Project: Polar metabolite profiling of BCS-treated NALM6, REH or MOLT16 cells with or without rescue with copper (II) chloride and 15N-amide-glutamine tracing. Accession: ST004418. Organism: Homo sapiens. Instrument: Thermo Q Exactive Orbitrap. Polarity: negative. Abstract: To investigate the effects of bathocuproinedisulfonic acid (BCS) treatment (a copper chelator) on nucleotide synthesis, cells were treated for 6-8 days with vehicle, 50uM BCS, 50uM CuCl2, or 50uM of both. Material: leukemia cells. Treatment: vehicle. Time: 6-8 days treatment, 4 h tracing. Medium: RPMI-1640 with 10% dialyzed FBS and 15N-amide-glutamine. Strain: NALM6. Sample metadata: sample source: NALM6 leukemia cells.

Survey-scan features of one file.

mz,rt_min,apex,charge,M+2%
368.009,11.34,2.9e5,1,-
422.799,11.34,1.3e5,-,-
363.038,11.35,6.2e5,1,-
132.032,11.35,4.1e5,-,-
317.016,11.35,2.6e5,-,-
115.042,11.35,2.6e5,-,-
135.040,11.35,2.4e5,-,-
259.023,11.35,2.1e5,-,-
241.013,11.35,1.9e5,-,-
83.025,11.35,1.6e5,-,-
267.036,11.35,1.4e5,-,-
134.989,11.37,6.7e5,-,-
143.000,11.37,3.1e5,-,-
176.034,11.37,2.2e5,-,-
335.074,11.37,1.7e5,-,-
257.982,11.40,2.2e6,1,-
306.986,11.40,1.8e6,1,-
199.172,11.40,2.2e5,-,-
109.042,11.40,1.9e5,-,-
112.014,11.40,1.3e5,-,-
357.971,11.42,2.4e5,-,-
423.249,11.42,1.3e5,-,-
465.089,11.42,1.3e5,-,-
201.053,11.42,5.7e5,-,-
293.177,11.42,3.4e5,-,-
135.039,11.42,3.0e5,-,-
372.004,11.42,2.2e5,-,-
171.141,11.42,2.0e5,-,-
177.005,11.42,1.6e5,-,-
321.046,11.42,1.5e5,-,-
275.089,11.42,1.4e5,-,-
261.949,11.44,1.5e6,1,13
135.026,11.45,7.8e5,-,-
185.113,11.45,2.5e5,-,-
197.978,11.45,1.3e5,-,-
281.249,11.47,1.6e5,-,-
341.073,11.47,7.0e5,1,-
205.036,11.47,2.1e5,-,-
438.995,11.49,1.5e5,-,-
88.004,11.50,3.5e5,-,-
146.019,11.50,3.0e5,-,-
362.998,11.50,2.5e5,1,-
303.084,11.50,1.5e5,-,-
154.977,11.52,2.8e5,-,-
233.156,11.52,1.8e5,-,-
124.000,11.55,7.8e5,-,-
91.022,11.55,4.5e5,-,-
237.026,11.55,4.1e5,-,-
72.993,11.55,4.1e5,-,-
134.048,11.55,3.5e5,-,-
235.047,11.55,2.5e5,-,-
277.057,11.55,2.4e5,-,-
158.011,11.55,1.9e5,-,-
319.012,11.55,1.7e5,-,-
368.977,11.55,1.4e5,-,-
643.118,11.55,1.4e5,-,-
337.012,11.55,1.3e5,-,-
451.074,11.57,1.8e5,-,-
184.987,11.57,1.7e6,-,-
214.018,11.57,4.4e5,-,-
334.023,11.57,3.3e5,-,-
667.024,11.57,2.2e5,-,-
245.031,11.57,1.4e5,-,-
334.011,11.59,1.3e6,-,-
421.043,11.59,9.1e5,-,-
365.018,11.59,2.0e5,1,-
128.001,11.60,2.5e6,-,-
404.029,11.60,2.0e6,1,-
206.032,11.60,8.6e5,-,-
149.011,11.60,6.8e5,-,-
263.022,11.60,3.3e5,-,-
246.991,11.60,2.4e5,-,-
488.051,11.60,2.2e5,-,-
316.012,11.60,1.4e5,-,-
261.967,11.60,1.3e5,-,-
134.990,11.62,3.9e5,-,-
239.005,11.62,2.8e5,-,-
403.032,11.64,4.9e5,-,-
297.047,11.64,1.4e5,-,-
96.970,11.65,1.2e6,-,-
242.177,11.65,2.4e5,-,-
232.028,11.65,2.4e5,-,-
359.074,11.65,2.1e5,1,-
350.054,11.65,1.4e5,-,-
188.021,11.67,8.4e5,-,-
161.011,11.67,3.4e5,-,-
275.042,11.67,1.6e5,-,-
293.051,11.69,2.0e5,-,-
144.032,11.70,2.3e5,-,-
265.057,11.72,1.5e5,-,-
99.009,11.72,7.0e5,-,-
335.044,11.72,6.1e5,-,-
135.026,11.72,3.7e5,-,-
155.002,11.72,2.5e5,-,-
179.021,11.72,2.1e5,-,-
371.539,11.72,2.0e5,-,-
333.047,11.72,1.6e5,-,-
343.031,11.72,1.4e5,-,-
336.026,11.72,1.3e5,-,-
337.023,11.75,5.5e5,1,-
